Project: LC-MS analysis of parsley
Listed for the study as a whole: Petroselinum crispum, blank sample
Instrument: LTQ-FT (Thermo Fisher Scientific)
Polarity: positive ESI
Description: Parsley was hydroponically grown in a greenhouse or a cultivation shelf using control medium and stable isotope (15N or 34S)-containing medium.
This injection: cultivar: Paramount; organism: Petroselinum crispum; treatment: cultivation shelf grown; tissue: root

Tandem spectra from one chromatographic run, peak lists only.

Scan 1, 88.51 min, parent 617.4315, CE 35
strong (>30%): 585.5074
medium (5-30%): 567.5893 598.7178 599.3903
weak (<5%): 258.2199 539.5087 600.2604

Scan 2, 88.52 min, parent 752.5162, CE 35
strong (>30%): 734.7501 735.5468
medium (5-30%): 277.2407 353.2142 623.5524 729.6182 733.8128
weak (<5%): 303.2639 608.2759 717.0299

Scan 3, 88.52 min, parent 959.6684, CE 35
strong (>30%): 941.5098
medium (5-30%): 471.5718 557.6292 770.5381 809.4431 829.5040 899.4503 914.1063 924.0355 927.2319

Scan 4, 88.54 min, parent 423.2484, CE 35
strong (>30%): 405.2510
medium (5-30%): 377.2934 406.1791
weak (<5%): 130.0103 159.0090 184.0624 227.2290 331.2872 365.2867 387.3625

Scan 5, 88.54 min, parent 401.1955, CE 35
strong (>30%): 155.0939 283.2014 303.1441 313.3819 317.1914 331.2236 341.2176 355.3198 383.2562 384.2564

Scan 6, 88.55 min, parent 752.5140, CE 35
strong (>30%): 734.7239 735.4319
medium (5-30%): 277.2753 309.1460 321.0320 623.3111 691.5514 708.7325 733.4164
weak (<5%): 603.3333

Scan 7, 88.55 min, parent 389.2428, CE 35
strong (>30%): 209.1368 372.3034
medium (5-30%): 192.0132 204.0727 218.1069 235.1601 246.0813 354.3399 361.3970 371.3376

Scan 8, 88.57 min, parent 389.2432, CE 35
strong (>30%): 209.1134 372.3601
medium (5-30%): 192.0489 204.0790 218.0605 235.0296 246.2022 354.3215 361.3011 371.4048

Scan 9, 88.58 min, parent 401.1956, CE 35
strong (>30%): 151.0165 155.1393 243.1331 313.1898 317.1918 355.2953 382.4035 383.2187
medium (5-30%): 225.0752 303.1786

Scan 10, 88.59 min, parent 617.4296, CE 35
strong (>30%): 585.4265
medium (5-30%): 567.5470 599.4874
weak (<5%): 519.5327 539.3134 550.5908 555.6236 571.0467 598.3265 600.5164

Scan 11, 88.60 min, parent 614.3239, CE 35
strong (>30%): 525.7082 565.2061 595.3690 596.3623
medium (5-30%): 507.4414 532.6908 578.9096 582.6397 585.2718 597.2079

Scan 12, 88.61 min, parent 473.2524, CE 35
strong (>30%): 193.0853 227.0977 245.1349 296.2562 315.2234 339.1683 340.2744 381.2733 382.2729 455.4904

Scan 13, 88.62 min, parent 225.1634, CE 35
strong (>30%): 141.1037 154.0950 155.0443 169.0394 183.0786
medium (5-30%): 129.0091 153.0655 184.0278 197.1412 207.1165

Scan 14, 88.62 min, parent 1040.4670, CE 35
strong (>30%): 893.4218 911.3240 1022.4906 1023.5846
medium (5-30%): 601.4299 748.4792 875.4415 876.5863 894.5413 912.5944

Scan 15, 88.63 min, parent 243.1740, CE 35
strong (>30%): 81.0141 117.0014 131.0035 145.1097 159.0332 173.1349 183.1252 201.1538 215.2249 225.1967

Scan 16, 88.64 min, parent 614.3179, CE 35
strong (>30%): 515.4907 533.4200 595.5012 596.6157
medium (5-30%): 483.3813 525.8962 553.5781 568.1735 570.2305 583.1323

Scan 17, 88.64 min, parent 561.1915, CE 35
strong (>30%): 393.4329 501.3469 525.1786 542.4705 543.4638
medium (5-30%): 299.2927 355.3823 371.1713 515.5869 529.3292

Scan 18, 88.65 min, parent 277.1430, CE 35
strong (>30%): 235.1430 259.1686
medium (5-30%): 83.0240 151.0489 217.1046 221.1766 231.0017 236.0345 249.1870 260.2704

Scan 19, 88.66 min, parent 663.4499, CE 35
strong (>30%): 551.4052 607.3770
medium (5-30%): 495.2538 644.6832 645.5288
weak (<5%): 486.0336 487.4044 517.3000 531.3276 577.4561

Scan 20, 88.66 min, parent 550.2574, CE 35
strong (>30%): 403.2597
medium (5-30%): 421.1006 475.3560 531.5137 532.3808
weak (<5%): 487.1796 489.0565 491.5533 505.5090 513.3715

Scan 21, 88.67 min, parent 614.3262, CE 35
strong (>30%): 570.1492 595.4732 596.4937 597.4655
medium (5-30%): 295.0692 413.2311 443.0083 565.2916 567.6419 583.1286

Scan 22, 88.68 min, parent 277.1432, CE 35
strong (>30%): 82.9993 231.1164 235.1436 259.2853
medium (5-30%): 137.1132 207.2344 248.1775 249.2471 258.2990 262.1277

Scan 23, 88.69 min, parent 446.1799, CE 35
strong (>30%): 300.2167 418.3093
medium (5-30%): 284.2077 427.3298 428.2917
weak (<5%): 301.2829 328.3008 402.3904 409.3266 429.3824

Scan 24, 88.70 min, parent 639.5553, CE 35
strong (>30%): 389.3362 621.4537
medium (5-30%): 371.3101 379.2476 387.1746 407.0121 419.1345 581.6488 620.6119 622.4673

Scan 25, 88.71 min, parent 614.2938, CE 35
strong (>30%): 553.4647 583.4251 595.7028 596.6609 597.4813
medium (5-30%): 385.2960 525.1577 555.5605 567.5754 598.5446

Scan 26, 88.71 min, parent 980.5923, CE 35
strong (>30%): 859.3100 963.3228
medium (5-30%): 353.2035 373.3401 397.2644 419.2369 505.1965 529.4927 700.4828 962.0810

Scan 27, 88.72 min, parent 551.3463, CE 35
strong (>30%): 404.3758 417.3754
medium (5-30%): 403.2857 421.7938 476.3175 491.3483 495.4364 515.1168 532.4425 533.4061

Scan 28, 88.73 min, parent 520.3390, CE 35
strong (>30%): 184.1010 502.3628
medium (5-30%): 446.3783 457.4415 484.1572 489.5089 491.8236 503.3735
weak (<5%): 251.1111 429.4230

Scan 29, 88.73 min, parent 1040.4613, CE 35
strong (>30%): 748.3231 893.4805 1021.6885 1022.5321
medium (5-30%): 475.3816 550.4016 601.4230 619.2476 875.4368 911.4993

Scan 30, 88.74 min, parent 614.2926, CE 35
strong (>30%): 578.7449 595.4465 596.4464 597.4118
medium (5-30%): 295.2546 311.2339 380.9445 479.1108 549.7039 565.3738

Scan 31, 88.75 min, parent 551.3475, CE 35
strong (>30%): 404.2722 417.2728 533.3836
medium (5-30%): 403.1985 463.3600 491.4273 495.3605 532.4373 534.4307
weak (<5%): 507.5691

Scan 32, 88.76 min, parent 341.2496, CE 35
strong (>30%): 323.2660
weak (<5%): 121.0350 134.9860 157.0404 173.0653 183.0645 247.1605 299.3121 305.2139

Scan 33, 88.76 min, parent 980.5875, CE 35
strong (>30%): 961.8293 962.7696 963.4477
medium (5-30%): 353.2134 373.2817 681.4654 859.3972 875.4904 944.6855 950.4907

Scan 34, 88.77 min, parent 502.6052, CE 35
strong (>30%): 388.9146 419.4229 420.3030 421.3724 431.1797 443.4361 457.5074 466.8232 484.3472 485.4329

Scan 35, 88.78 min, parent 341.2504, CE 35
strong (>30%): 323.2587
weak (<5%): 120.9044 135.1022 157.0751 173.0910 183.1449 187.1246 247.2707

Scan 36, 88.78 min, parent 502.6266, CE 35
strong (>30%): 420.5110 471.5033 484.3898 485.3230
medium (5-30%): 403.2665 404.3827 418.1792 419.4485 456.3180 467.2252

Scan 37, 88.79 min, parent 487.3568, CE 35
strong (>30%): 471.4322
medium (5-30%): 333.3283 347.3279 373.4566 390.2762 391.4530 401.4275 431.4444 461.5035 470.5097

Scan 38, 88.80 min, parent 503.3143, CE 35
strong (>30%): 404.4058 405.4809 419.3453 421.3785 475.4499 485.3158
medium (5-30%): 299.1776 377.2415 420.4782 445.5288

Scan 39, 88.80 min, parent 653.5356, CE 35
strong (>30%): 635.5391
medium (5-30%): 271.2951 273.1912 621.4167
weak (<5%): 323.3156 403.3195 521.1750 567.1334 593.0157 625.8127

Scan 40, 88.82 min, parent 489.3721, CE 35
strong (>30%): 471.5595
medium (5-30%): 347.3771 361.3512 363.2522 389.2882 391.3510 405.4089 431.4118 461.4445 470.7157

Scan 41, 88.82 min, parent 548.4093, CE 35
strong (>30%): 530.5261
medium (5-30%): 391.1012 402.4422 489.5399 502.6619 504.4208 521.6499 529.4301 531.3545 539.0977

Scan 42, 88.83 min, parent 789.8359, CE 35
strong (>30%): 369.3781 701.8866 714.0834 745.6519 757.4849 771.3817 772.5729
medium (5-30%): 573.3615 689.0552 761.1210

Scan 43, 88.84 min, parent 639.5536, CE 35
strong (>30%): 389.4258 407.1885 621.4605
medium (5-30%): 371.4130 387.0834 406.2351 593.3022 611.5593 620.4918 622.5253

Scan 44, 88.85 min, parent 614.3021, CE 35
strong (>30%): 595.4738 596.5023 597.4739
medium (5-30%): 483.3696 516.8617 545.4324 578.5798 585.5800 590.5745 598.7421

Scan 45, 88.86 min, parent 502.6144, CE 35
strong (>30%): 403.4703 419.4269 420.4420 421.4475 470.9990 484.3254 485.2679
medium (5-30%): 405.3690 418.2509 460.3385

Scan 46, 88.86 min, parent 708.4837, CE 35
strong (>30%): 663.5479 690.7928 691.5742
medium (5-30%): 277.1674 321.0289 374.3355 535.6699 647.4736 662.7960 689.6870

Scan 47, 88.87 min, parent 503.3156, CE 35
strong (>30%): 405.4582 419.3881 421.4091 484.7630 485.3936
medium (5-30%): 377.3506 389.3554 403.4092 404.3272 420.3405

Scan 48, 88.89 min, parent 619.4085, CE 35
strong (>30%): 425.3036
medium (5-30%): 409.4657 601.5046
weak (<5%): 411.4814 587.4830 600.7185

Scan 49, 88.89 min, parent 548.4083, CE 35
strong (>30%): 529.6533 530.5397
medium (5-30%): 464.5023 471.4602 489.6852 502.5082 504.5877 512.3005 516.2166 531.4987

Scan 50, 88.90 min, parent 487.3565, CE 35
strong (>30%): 469.5090
medium (5-30%): 333.0742 345.3924 359.2530 371.3151 375.2981 388.2853 389.4423 431.4311 459.4778

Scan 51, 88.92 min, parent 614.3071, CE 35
strong (>30%): 567.7839 595.4412 596.4482 597.5150 598.5565
medium (5-30%): 417.2758 454.9609 539.4295 553.4024 568.6019

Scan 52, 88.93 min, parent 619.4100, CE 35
strong (>30%): 425.3240
medium (5-30%): 409.3549
weak (<5%): 587.4813 600.4373 601.4139

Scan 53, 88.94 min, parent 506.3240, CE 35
strong (>30%): 365.4048 488.2132
medium (5-30%): 445.3070
weak (<5%): 291.3559 418.9769 448.4532 489.2616

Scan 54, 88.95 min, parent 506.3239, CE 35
strong (>30%): 365.4394 487.7408 488.4479
medium (5-30%): 291.3326
weak (<5%): 329.3308 445.1504 461.5108 462.3042 474.2011 476.4472

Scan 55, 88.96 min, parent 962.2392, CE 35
strong (>30%): 603.6700 841.4658 915.3576 916.4481 929.8597 943.8830
medium (5-30%): 620.3523 727.5090 803.6747 862.2988

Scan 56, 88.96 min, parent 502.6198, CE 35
strong (>30%): 421.4059 484.3471 485.3559
medium (5-30%): 404.3444 405.3649 417.1340 419.4233 455.7377 471.4789 487.3819

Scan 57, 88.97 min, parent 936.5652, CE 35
strong (>30%): 917.9904 918.8268 919.4894
medium (5-30%): 373.0873 476.7309 815.3870 869.6329 875.2225 892.4728 905.9716

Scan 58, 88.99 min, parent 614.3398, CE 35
strong (>30%): 567.4694 595.6291 596.3474 597.5628 598.4956
medium (5-30%): 389.4321 555.6494 569.3351 570.3682 578.4715

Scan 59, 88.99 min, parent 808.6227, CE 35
strong (>30%): 496.5114
medium (5-30%): 313.3561 419.4346 478.5176 495.8876 790.5867
weak (<5%): 403.3459 548.2600 705.6435 789.9808

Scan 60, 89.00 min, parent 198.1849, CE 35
strong (>30%): 68.9602 81.0482 82.9268 93.0068 95.0529 97.0330 99.9183 107.0539 114.0705 121.0048
